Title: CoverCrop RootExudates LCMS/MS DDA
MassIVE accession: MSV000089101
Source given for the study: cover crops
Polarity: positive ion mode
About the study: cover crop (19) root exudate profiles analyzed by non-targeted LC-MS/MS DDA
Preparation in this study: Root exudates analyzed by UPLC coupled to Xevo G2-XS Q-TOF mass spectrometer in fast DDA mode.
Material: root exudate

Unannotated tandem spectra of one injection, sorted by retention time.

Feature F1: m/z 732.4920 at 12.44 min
{"mz_array": [99.077, 101.101, 115.072, 157.113, 163.086, 169.089, 190.094, 215.147, 264.161, 273.168, 280.169, 281.183, 306.217, 309.225, 341.309, 352.216, 423.173, 505.341, 562.579, 569.404, 577.521, 577.550, 586.454, 589.527, 632.754, 668.498, 673.494, 686.312], "intensity_array": [32, 32, 49, 48, 27, 49, 28, 38, 29, 28, 38, 70, 62, 29, 32, 54, 30, 100, 33, 29, 51, 30, 38, 51, 30, 46, 62, 29]}

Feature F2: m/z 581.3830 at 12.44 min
{"mz_array": [115.039, 116.081, 124.074, 130.042, 138.121, 215.147, 238.184, 245.214, 263.123, 266.209, 285.249, 298.211, 354.272, 370.361, 398.074, 479.000, 519.315, 536.333, 540.350, 540.402, 542.235, 542.321, 544.403, 544.439, 545.425, 545.450, 554.447, 564.462], "intensity_array": [67, 25, 29, 51, 27, 27, 28, 26, 23, 27, 25, 26, 98, 28, 36, 32, 41, 29, 28, 28, 24, 24, 38, 100, 47, 69, 40, 58]}

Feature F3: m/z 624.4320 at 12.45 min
{"mz_array": [186.086, 188.143, 205.097, 206.119, 214.148, 237.185, 243.133, 304.171, 312.201, 364.237, 399.157, 408.169, 437.282, 477.325, 498.123, 507.269, 508.306, 545.377, 546.356, 557.536, 564.467, 588.452, 600.851, 601.401, 621.413, 624.430], "intensity_array": [27, 16, 19, 16, 25, 17, 19, 22, 19, 25, 17, 23, 79, 16, 19, 29, 18, 20, 20, 85, 26, 30, 16, 30, 43, 100]}

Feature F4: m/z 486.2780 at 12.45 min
{"mz_array": [80.027, 93.076, 112.961, 148.116, 154.064, 175.037, 210.131, 216.926, 238.122, 239.115, 251.236, 253.143, 254.148, 301.086, 332.070, 335.205, 357.276, 387.280, 391.181, 409.364, 422.334, 429.180, 445.227, 445.317, 445.382, 446.296, 446.323, 446.362], "intensity_array": [3, 4, 4, 4, 13, 3, 3, 5, 100, 5, 4, 59, 20, 3, 4, 6, 3, 6, 4, 5, 9, 6, 4, 4, 4, 8, 6, 12]}

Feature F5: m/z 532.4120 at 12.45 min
{"mz_array": [118.088, 123.122, 163.081, 194.076, 225.167, 262.105, 273.129, 287.148, 289.044, 315.192, 325.088, 361.334, 380.272, 387.140, 405.296, 415.296, 416.274, 416.306, 432.734, 482.957, 486.372, 491.348, 492.321, 492.348, 498.083, 500.195, 514.302, 526.195], "intensity_array": [28, 48, 34, 42, 31, 26, 26, 37, 26, 28, 34, 26, 26, 29, 37, 31, 30, 88, 40, 100, 70, 25, 31, 25, 27, 25, 71, 34]}

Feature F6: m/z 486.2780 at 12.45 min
{"mz_array": [133.106, 137.060, 149.133, 151.074, 167.051, 175.119, 182.156, 196.070, 206.889, 211.113, 226.128, 228.173, 238.121, 239.124, 253.120, 253.140, 253.155, 254.148, 272.133, 304.125, 324.347, 346.258, 381.339, 401.276, 407.249, 427.099, 445.353, 446.360], "intensity_array": [4, 4, 5, 4, 4, 4, 5, 4, 4, 4, 4, 6, 100, 12, 10, 28, 6, 11, 4, 5, 5, 5, 4, 5, 5, 4, 4, 10]}

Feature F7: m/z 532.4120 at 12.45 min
{"mz_array": [89.056, 114.055, 121.112, 248.166, 264.171, 265.111, 280.077, 283.263, 291.121, 295.163, 304.109, 319.060, 322.212, 359.163, 384.305, 390.104, 396.066, 416.292, 432.351, 445.409, 450.952, 491.309, 491.378, 492.210, 492.257, 493.348, 514.455, 532.406], "intensity_array": [4, 4, 6, 4, 5, 5, 7, 5, 7, 6, 5, 4, 4, 4, 5, 4, 5, 4, 4, 4, 4, 9, 5, 7, 4, 8, 7, 100]}

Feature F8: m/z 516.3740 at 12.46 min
{"mz_array": [57.070, 105.027, 136.077, 156.144, 165.094, 178.989, 189.026, 217.090, 222.111, 233.918, 234.067, 257.153, 260.175, 261.168, 261.230, 275.176, 277.194, 300.737, 301.144, 330.274, 360.058, 363.330, 388.158, 389.249, 444.402, 452.379, 476.393, 505.339], "intensity_array": [53, 27, 34, 47, 38, 26, 27, 44, 38, 29, 42, 26, 27, 49, 100, 33, 31, 30, 26, 26, 33, 33, 27, 26, 49, 31, 31, 40]}

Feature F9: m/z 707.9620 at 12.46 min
{"mz_array": [133.092, 159.128, 195.167, 283.263, 289.148, 370.201, 375.368, 387.156, 389.264, 392.324, 405.253, 406.239, 415.284, 452.262, 494.352, 494.413, 527.645, 540.450, 547.376, 547.460, 551.340, 567.470, 585.142, 644.115, 655.099, 662.140, 673.046, 690.424], "intensity_array": [42, 11, 14, 11, 14, 10, 14, 11, 15, 24, 15, 10, 11, 13, 11, 33, 15, 16, 14, 13, 18, 11, 16, 16, 100, 13, 11, 23]}

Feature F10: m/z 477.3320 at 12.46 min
{"mz_array": [93.040, 149.021, 157.055, 157.126, 158.099, 193.095, 241.280, 250.194, 270.322, 277.179, 293.736, 318.163, 331.975, 336.220, 360.250, 367.145, 378.228, 395.849, 417.213, 430.335, 435.362, 436.260, 437.296, 437.335, 441.337, 442.252, 455.740, 467.358], "intensity_array": [45, 25, 56, 27, 33, 60, 26, 36, 60, 27, 34, 73, 45, 32, 32, 41, 53, 26, 33, 26, 27, 30, 100, 32, 27, 29, 27, 33]}

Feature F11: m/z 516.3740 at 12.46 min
{"mz_array": [135.075, 142.164, 162.056, 193.200, 217.162, 222.099, 234.992, 239.149, 245.227, 257.160, 257.961, 291.977, 301.144, 301.156, 305.091, 322.917, 348.024, 370.285, 384.671, 405.164, 446.401, 456.336, 458.342, 466.008, 475.242, 476.355, 476.399, 477.319], "intensity_array": [47, 37, 39, 79, 81, 70, 42, 61, 40, 86, 70, 37, 88, 90, 40, 44, 46, 46, 37, 88, 46, 58, 53, 63, 100, 51, 77, 75]}

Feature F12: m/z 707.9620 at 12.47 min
{"mz_array": [115.082, 176.016, 182.122, 191.933, 207.106, 219.205, 233.084, 251.054, 255.136, 267.192, 279.130, 293.162, 347.181, 350.192, 391.232, 413.195, 425.191, 435.414, 487.222, 551.272, 555.720, 563.369, 594.979, 596.257, 603.429, 663.403, 680.453, 707.971], "intensity_array": [2, 1, 2, 1, 1, 1, 1, 1, 1, 1, 1, 2, 1, 1, 2, 1, 1, 1, 3, 1, 1, 2, 1, 2, 2, 1, 1, 100]}

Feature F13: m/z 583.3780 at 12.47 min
{"mz_array": [89.061, 97.106, 98.101, 128.076, 149.072, 177.106, 180.138, 200.140, 210.153, 212.090, 215.046, 299.264, 329.144, 356.220, 373.265, 410.312, 435.355, 437.319, 439.336, 456.135, 476.380, 515.313, 527.285, 540.325, 543.262, 543.413, 548.489, 566.490], "intensity_array": [32, 73, 35, 34, 35, 30, 30, 30, 31, 31, 30, 30, 35, 39, 42, 37, 100, 39, 44, 35, 39, 44, 34, 78, 34, 32, 49, 31]}

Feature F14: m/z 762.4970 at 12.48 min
{"mz_array": [101.069, 116.079, 162.104, 183.069, 251.056, 376.173, 381.208, 447.285, 459.511, 469.417, 490.202, 506.263, 513.320, 515.268, 529.211, 554.242, 584.501, 621.282, 634.702, 643.088, 644.241, 663.280, 705.478, 716.463, 725.393, 745.528, 750.465, 762.502], "intensity_array": [2, 3, 3, 3, 2, 2, 2, 2, 4, 2, 2, 2, 3, 2, 3, 3, 2, 3, 4, 3, 2, 2, 3, 2, 3, 2, 2, 100]}

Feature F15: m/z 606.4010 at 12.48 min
{"mz_array": [115.072, 117.087, 167.119, 195.105, 208.117, 231.182, 249.132, 294.165, 305.051, 364.219, 373.129, 379.246, 385.203, 437.235, 458.518, 482.365, 484.743, 519.367, 561.314, 564.971, 565.148, 566.323, 566.393, 571.399, 576.399, 588.420, 589.514, 606.400], "intensity_array": [3, 5, 3, 3, 11, 8, 4, 5, 3, 4, 3, 4, 3, 3, 3, 4, 3, 3, 3, 3, 3, 3, 3, 5, 4, 3, 3, 100]}

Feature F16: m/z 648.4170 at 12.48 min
{"mz_array": [129.087, 133.094, 191.041, 192.828, 227.130, 250.194, 257.079, 257.191, 265.112, 365.164, 366.227, 405.258, 449.009, 464.274, 475.291, 480.094, 502.320, 523.157, 550.334, 571.370, 590.426, 607.411, 608.399, 608.430, 611.416, 630.430, 631.324, 648.420], "intensity_array": [8, 8, 23, 9, 9, 8, 7, 7, 13, 7, 7, 8, 7, 14, 8, 13, 8, 11, 8, 10, 8, 12, 8, 26, 15, 8, 10, 100]}

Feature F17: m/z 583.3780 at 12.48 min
{"mz_array": [59.052, 89.054, 90.058, 95.084, 99.079, 100.113, 133.087, 133.096, 177.117, 276.165, 283.183, 283.244, 285.243, 286.286, 315.151, 345.229, 351.311, 371.233, 374.184, 435.315, 449.226, 467.320, 493.433, 537.319, 548.444, 565.458, 569.285, 573.604], "intensity_array": [43, 40, 34, 45, 34, 38, 84, 34, 98, 38, 41, 43, 34, 50, 34, 34, 34, 34, 50, 43, 60, 100, 34, 47, 34, 41, 43, 81]}

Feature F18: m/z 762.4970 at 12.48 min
{"mz_array": [101.060, 117.082, 179.109, 238.149, 238.726, 320.224, 361.099, 371.254, 402.175, 406.313, 485.356, 496.370, 507.258, 520.494, 526.376, 536.389, 551.492, 564.514, 576.972, 586.517, 591.885, 658.428, 686.930, 704.474, 721.263, 733.974, 744.510, 762.504], "intensity_array": [2, 2, 3, 2, 4, 2, 5, 4, 2, 2, 2, 2, 3, 2, 3, 4, 2, 2, 4, 2, 3, 8, 2, 4, 2, 7, 2, 100]}

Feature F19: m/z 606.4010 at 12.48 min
{"mz_array": [59.048, 73.063, 175.124, 176.111, 184.080, 186.999, 205.141, 208.901, 223.209, 245.138, 270.056, 338.938, 425.314, 436.222, 438.237, 438.274, 439.226, 454.214, 461.296, 507.344, 532.360, 545.451, 548.443, 564.428, 565.376, 566.436, 567.347, 602.151], "intensity_array": [43, 32, 36, 41, 97, 32, 35, 78, 54, 39, 75, 39, 32, 35, 70, 36, 33, 49, 38, 39, 49, 55, 33, 42, 35, 43, 43, 100]}

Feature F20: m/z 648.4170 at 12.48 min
{"mz_array": [200.140, 201.135, 206.134, 225.053, 233.183, 362.140, 373.746, 376.277, 382.130, 386.163, 446.276, 457.357, 477.658, 523.254, 566.219, 576.809, 620.458, 620.815, 621.566, 630.514, 630.581, 631.429, 632.428], "intensity_array": [48, 39, 100, 39, 48, 39, 44, 63, 96, 48, 74, 72, 44, 37, 57, 61, 39, 56, 67, 48, 43, 39, 72]}

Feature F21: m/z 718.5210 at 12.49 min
{"mz_array": [563.504, 577.518, 578.525], "intensity_array": [4, 100, 47]}

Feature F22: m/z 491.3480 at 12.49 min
{"mz_array": [172.176, 189.163, 243.081, 292.235, 297.039, 395.228, 431.384, 451.280], "intensity_array": [3, 4, 3, 3, 4, 9, 4, 100]}

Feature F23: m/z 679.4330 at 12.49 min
{"mz_array": [117.085, 117.096, 182.115, 211.002, 215.092, 219.137, 223.143, 233.174, 233.192, 255.211, 265.113, 309.320, 310.145, 343.022, 368.665, 382.281, 416.280, 432.901, 511.183, 537.502, 538.484, 538.510, 539.513, 551.361, 571.334, 639.366, 653.325, 679.424], "intensity_array": [8, 14, 8, 14, 7, 9, 14, 13, 12, 9, 9, 22, 7, 8, 11, 8, 9, 7, 14, 7, 7, 7, 9, 8, 10, 10, 7, 100]}

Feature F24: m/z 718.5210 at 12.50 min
{"mz_array": [563.513, 577.518, 578.522, 579.530], "intensity_array": [3, 100, 40, 3]}

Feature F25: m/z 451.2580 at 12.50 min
{"mz_array": [98.103, 116.104, 119.085, 121.045, 121.105, 165.082, 193.047, 196.124, 196.174, 232.980, 256.142, 280.138, 280.189, 298.231, 315.114, 329.230, 349.294, 350.678, 367.250, 375.265, 383.240, 395.202, 395.235, 396.225, 411.229, 411.246, 411.272, 433.306], "intensity_array": [12, 10, 8, 9, 12, 23, 7, 8, 12, 8, 9, 8, 10, 8, 8, 8, 12, 13, 8, 8, 8, 8, 39, 16, 14, 26, 100, 9]}

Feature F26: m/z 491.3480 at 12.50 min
{"mz_array": [167.986, 196.129, 221.081, 261.157, 395.219, 399.321, 435.322, 451.284, 452.296, 491.350], "intensity_array": [4, 3, 4, 3, 10, 4, 6, 100, 13, 16]}

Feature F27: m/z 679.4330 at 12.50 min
{"mz_array": [117.092, 205.132, 235.146, 247.227, 302.057, 329.187, 335.273, 435.293, 442.328, 449.369, 497.377, 519.372, 522.157, 528.744, 533.390, 538.506, 581.442, 591.186, 615.422, 619.339, 625.528, 638.446, 639.260, 643.522, 650.899, 657.516, 662.517, 679.435], "intensity_array": [2, 1, 1, 2, 2, 2, 2, 2, 2, 2, 2, 3, 2, 2, 2, 1, 3, 1, 1, 1, 2, 1, 1, 2, 2, 1, 2, 100]}

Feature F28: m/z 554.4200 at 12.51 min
{"mz_array": [100.114, 109.104, 111.042, 111.048, 128.070, 131.856, 182.159, 210.150, 211.152, 211.163, 223.212, 228.162, 257.102, 273.187, 284.179, 284.193, 300.131, 302.212, 306.370, 327.272, 327.291, 384.941, 408.257, 519.417, 536.424, 536.439, 537.437, 554.421], "intensity_array": [3, 4, 4, 5, 17, 3, 6, 100, 5, 4, 3, 7, 4, 3, 6, 22, 3, 4, 4, 5, 32, 3, 3, 3, 18, 15, 16, 20]}

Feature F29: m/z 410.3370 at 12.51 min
{"mz_array": [86.060, 87.043, 87.049, 95.083, 105.074, 114.058, 115.062, 135.109, 147.120, 159.120, 177.167, 189.173, 189.180, 196.133, 197.150, 203.184, 281.071, 313.185, 355.223, 369.331, 392.396, 394.268], "intensity_array": [7, 4, 4, 3, 3, 100, 4, 4, 3, 3, 6, 3, 5, 50, 3, 3, 3, 11, 21, 6, 8, 5]}

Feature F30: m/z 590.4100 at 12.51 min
{"mz_array": [224.159, 264.152, 264.166, 274.256, 278.171, 279.179, 288.100, 293.054, 293.212, 333.715, 334.200, 336.265, 388.177, 405.139, 422.037, 425.303, 450.339, 463.338, 485.377, 494.974, 498.284, 504.296, 531.429, 550.258, 550.326, 571.689, 577.356, 584.333], "intensity_array": [24, 40, 28, 20, 52, 62, 22, 35, 22, 24, 34, 33, 24, 24, 30, 34, 23, 21, 30, 22, 22, 100, 34, 21, 28, 29, 67, 21]}

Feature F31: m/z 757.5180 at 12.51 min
{"mz_array": [125.108, 174.125, 184.072, 184.084, 195.005, 233.130, 285.185, 298.121, 315.202, 338.188, 419.919, 447.259, 493.165, 493.244, 537.809, 563.509, 581.335, 616.200, 623.138, 632.434, 637.485, 651.001, 653.401, 673.540, 712.314, 716.995, 740.762, 752.311], "intensity_array": [18, 27, 100, 53, 15, 18, 29, 21, 34, 15, 30, 15, 17, 18, 17, 16, 23, 20, 17, 16, 45, 17, 47, 16, 27, 46, 17, 20]}

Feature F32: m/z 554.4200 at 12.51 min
{"mz_array": [109.102, 111.046, 128.064, 128.073, 128.079, 210.149, 211.152, 217.209, 263.172, 284.182, 284.196, 306.107, 312.217, 327.279, 327.293, 536.409, 536.443, 537.417], "intensity_array": [5, 3, 8, 12, 3, 100, 12, 4, 4, 3, 6, 4, 4, 4, 23, 5, 47, 3]}

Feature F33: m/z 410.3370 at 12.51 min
{"mz_array": [86.061, 87.044, 96.049, 114.056, 115.040, 115.056, 121.105, 168.140, 177.176, 196.131, 196.146], "intensity_array": [13, 6, 5, 100, 7, 4, 3, 6, 4, 24, 4]}

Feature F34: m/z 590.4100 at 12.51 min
{"mz_array": [107.077, 115.075, 137.104, 156.987, 167.035, 179.101, 210.063, 264.152, 264.166, 278.171, 313.270, 372.154, 375.273, 385.209, 398.029, 399.275, 416.250, 421.174, 437.133, 439.683, 444.393, 507.342, 508.950, 547.872, 573.408, 573.437, 580.365, 582.787], "intensity_array": [9, 11, 14, 12, 9, 8, 10, 42, 8, 100, 22, 11, 15, 9, 8, 10, 8, 14, 14, 13, 9, 17, 9, 9, 11, 9, 8, 8]}

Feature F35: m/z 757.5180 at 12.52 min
{"mz_array": [107.045, 179.985, 184.073, 199.095, 281.033, 286.942, 327.159, 327.254, 389.341, 390.261, 418.248, 419.999, 422.779, 501.489, 502.432, 526.299, 544.433, 547.347, 586.492, 625.842, 645.504, 677.324, 680.265, 697.474, 741.512, 757.508], "intensity_array": [8, 8, 94, 8, 15, 8, 9, 8, 8, 10, 8, 8, 9, 13, 13, 16, 11, 10, 9, 11, 9, 8, 14, 9, 25, 100]}

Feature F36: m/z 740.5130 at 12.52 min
{"mz_array": [164.008, 165.107, 215.136, 227.203, 265.109, 311.296, 365.025, 384.207, 426.276, 440.283, 480.272, 497.390, 508.363, 534.852, 548.589, 577.527, 578.495, 599.505, 600.519, 642.453, 684.479, 697.488, 697.632, 698.452, 698.477, 698.505, 706.455, 740.519], "intensity_array": [18, 3, 3, 3, 3, 7, 3, 4, 7, 3, 6, 5, 3, 4, 3, 5, 4, 17, 3, 3, 5, 29, 6, 4, 7, 5, 3, 100]}

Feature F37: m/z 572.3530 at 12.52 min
{"mz_array": [111.114, 112.114, 116.082, 131.068, 174.054, 210.105, 216.046, 255.158, 276.235, 283.259, 284.262, 295.120, 312.291, 333.215, 363.140, 373.114, 378.989, 379.263, 445.218, 446.331, 447.359, 490.961, 498.302, 515.394, 531.403, 537.362, 548.640, 555.272], "intensity_array": [38, 54, 45, 38, 38, 43, 41, 43, 41, 43, 38, 41, 41, 45, 46, 48, 100, 70, 50, 43, 41, 52, 52, 45, 68, 71, 43, 50]}

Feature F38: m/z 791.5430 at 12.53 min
{"mz_array": [184.985, 216.925, 258.174, 317.694, 335.234, 369.942, 385.035, 388.074, 430.312, 446.079, 457.343, 503.324, 540.903, 563.510, 587.041, 590.448, 595.107, 679.469, 683.472, 703.959, 734.470, 751.883, 761.436, 764.435, 769.491, 773.347, 783.562, 791.539], "intensity_array": [4, 5, 5, 4, 4, 4, 4, 4, 5, 4, 4, 4, 6, 4, 4, 4, 4, 4, 5, 4, 4, 10, 4, 4, 7, 5, 9, 100]}

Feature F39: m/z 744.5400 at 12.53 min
{"mz_array": [434.197, 539.683, 572.330, 589.518, 603.534, 604.536, 643.782, 705.321, 705.339, 744.531], "intensity_array": [5, 3, 6, 8, 100, 28, 7, 3, 3, 34]}

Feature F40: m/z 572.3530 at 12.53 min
{"mz_array": [133.094, 134.084, 159.125, 170.078, 171.106, 173.127, 179.069, 233.074, 251.085, 270.244, 286.247, 300.269, 313.221, 344.236, 347.215, 356.266, 368.698, 399.323, 400.212, 406.657, 433.322, 477.403, 509.368, 526.784, 554.322, 554.446, 568.812, 569.959], "intensity_array": [48, 34, 35, 49, 27, 83, 31, 35, 34, 59, 27, 61, 30, 100, 31, 34, 30, 28, 30, 48, 28, 63, 37, 34, 27, 39, 30, 25]}

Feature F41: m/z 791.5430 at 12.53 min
{"mz_array": [115.109, 163.075, 233.173, 272.139, 282.116, 291.227, 296.147, 304.202, 341.247, 372.270, 377.067, 416.376, 457.323, 478.262, 538.880, 603.399, 627.401, 659.451, 695.269, 710.509, 710.872, 721.551, 734.439, 738.384, 755.517, 756.320, 762.218, 791.554], "intensity_array": [6, 4, 4, 5, 5, 7, 4, 5, 4, 5, 4, 8, 3, 3, 3, 4, 4, 4, 4, 4, 8, 4, 4, 4, 3, 4, 4, 100]}

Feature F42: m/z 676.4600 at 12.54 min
{"mz_array": [140.071, 236.128, 259.087, 282.106, 328.219, 338.087, 364.234, 391.230, 395.245, 463.292, 507.011, 514.302, 555.512, 558.472, 578.324, 588.051, 592.411, 603.195, 610.243, 631.421, 635.437, 635.458, 641.430, 653.939, 655.394, 655.915, 658.461, 663.539], "intensity_array": [24, 97, 24, 32, 30, 24, 32, 38, 28, 39, 35, 100, 29, 24, 37, 41, 25, 31, 27, 27, 85, 47, 53, 31, 31, 24, 29, 51]}

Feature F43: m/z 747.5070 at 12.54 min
{"mz_array": [100.115, 111.118, 123.041, 151.082, 167.980, 173.120, 175.138, 198.197, 237.159, 255.153, 273.038, 310.204, 330.315, 345.098, 430.227, 458.216, 481.387, 498.201, 558.263, 593.345, 602.458, 607.553, 612.828, 624.269, 665.238, 712.465, 720.695, 747.517], "intensity_array": [4, 3, 3, 3, 3, 3, 9, 5, 3, 2, 4, 3, 9, 4, 3, 2, 3, 2, 4, 3, 3, 4, 3, 3, 2, 5, 3, 100]}

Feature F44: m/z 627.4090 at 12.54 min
{"mz_array": [109.098, 143.086, 166.125, 177.114, 190.014, 210.955, 266.202, 271.194, 284.140, 297.282, 302.931, 389.300, 415.261, 423.205, 521.505, 527.486, 553.426, 563.176, 565.404, 565.434, 566.426, 573.453, 582.346, 592.437, 605.038, 609.391, 616.450, 627.413], "intensity_array": [11, 13, 11, 15, 16, 11, 13, 13, 12, 11, 13, 11, 11, 16, 11, 11, 11, 13, 18, 58, 63, 11, 19, 16, 11, 18, 14, 100]}

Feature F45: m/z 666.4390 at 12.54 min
{"mz_array": [115.087, 236.149, 236.200, 250.137, 276.096, 295.200, 312.299, 315.202, 398.333, 425.246, 442.119, 445.272, 464.398, 478.353, 492.917, 494.712, 496.271, 550.435, 550.453, 563.397, 568.269, 577.505, 581.254, 593.363, 623.892, 631.188, 632.410, 636.434], "intensity_array": [14, 14, 13, 20, 22, 14, 15, 16, 12, 12, 15, 14, 21, 15, 14, 15, 12, 23, 100, 13, 15, 16, 26, 14, 14, 20, 23, 34]}

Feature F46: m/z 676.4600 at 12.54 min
{"mz_array": [176.127, 200.147, 236.124, 248.167, 253.153, 309.279, 325.967, 349.251, 377.045, 411.256, 415.213, 423.156, 439.163, 439.357, 464.313, 513.411, 536.479, 554.376, 564.226, 606.050, 607.513, 609.458, 630.391, 633.462, 636.480, 641.424, 642.923, 676.470], "intensity_array": [2, 2, 6, 2, 2, 2, 2, 2, 5, 9, 2, 2, 3, 2, 2, 2, 3, 3, 4, 2, 2, 2, 4, 2, 7, 2, 2, 100]}

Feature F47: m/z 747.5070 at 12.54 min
{"mz_array": [134.088, 159.056, 174.126, 177.115, 194.121, 271.202, 294.202, 298.173, 386.223, 388.232, 389.367, 417.724, 440.151, 449.250, 474.949, 476.495, 478.427, 519.358, 552.303, 587.364, 605.562, 629.442, 630.274, 645.184, 651.372, 706.326, 716.447, 725.483], "intensity_array": [58, 80, 73, 56, 51, 100, 44, 60, 44, 87, 60, 58, 47, 73, 60, 51, 71, 71, 53, 89, 98, 62, 53, 60, 62, 87, 64, 47]}

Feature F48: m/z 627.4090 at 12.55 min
{"mz_array": [71.088, 89.061, 109.096, 145.126, 150.094, 174.132, 199.104, 211.090, 217.124, 243.210, 281.178, 340.244, 362.656, 371.111, 395.400, 440.283, 450.388, 456.347, 470.275, 484.377, 492.950, 507.274, 565.418, 565.446, 585.442, 587.329, 587.367, 606.385], "intensity_array": [62, 35, 27, 30, 33, 100, 25, 48, 40, 25, 56, 25, 67, 58, 77, 29, 25, 39, 37, 27, 27, 31, 83, 56, 35, 25, 55, 30]}

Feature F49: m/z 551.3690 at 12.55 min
{"mz_array": [74.026, 95.085, 98.092, 138.085, 138.096, 139.095, 139.101, 156.108, 156.116, 157.104, 182.116, 210.196, 211.094, 211.128, 238.179, 239.183, 239.196, 255.084, 267.195, 287.163, 293.214, 428.268, 438.360, 467.232, 494.311, 507.435, 516.424, 532.313], "intensity_array": [21, 30, 21, 26, 59, 21, 36, 50, 33, 29, 55, 37, 18, 18, 81, 46, 100, 21, 24, 38, 33, 25, 19, 20, 25, 19, 30, 27]}

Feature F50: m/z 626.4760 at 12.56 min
{"mz_array": [89.008, 138.093, 191.126, 210.123, 220.092, 236.153, 236.221, 285.110, 299.258, 320.082, 330.094, 333.126, 371.090, 403.189, 409.267, 416.289, 462.507, 499.358, 554.428, 560.628, 565.430, 585.408, 585.428, 586.413, 586.971, 587.334, 592.434, 608.529], "intensity_array": [44, 41, 48, 61, 39, 37, 91, 37, 43, 100, 50, 37, 37, 85, 37, 41, 37, 59, 39, 39, 37, 78, 50, 83, 59, 54, 44, 89]}

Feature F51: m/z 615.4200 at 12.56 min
{"mz_array": [64.984, 101.118, 133.089, 139.094, 175.955, 182.115, 222.155, 281.269, 313.221, 316.220, 334.243, 373.167, 387.322, 471.298, 477.006, 491.294, 493.382, 499.081, 509.477, 526.258, 533.050, 559.327, 562.533, 569.463, 571.335, 572.428, 579.800, 598.457], "intensity_array": [26, 35, 45, 34, 27, 39, 32, 38, 35, 27, 27, 27, 27, 35, 40, 27, 59, 100, 48, 29, 49, 28, 41, 27, 30, 44, 29, 29]}
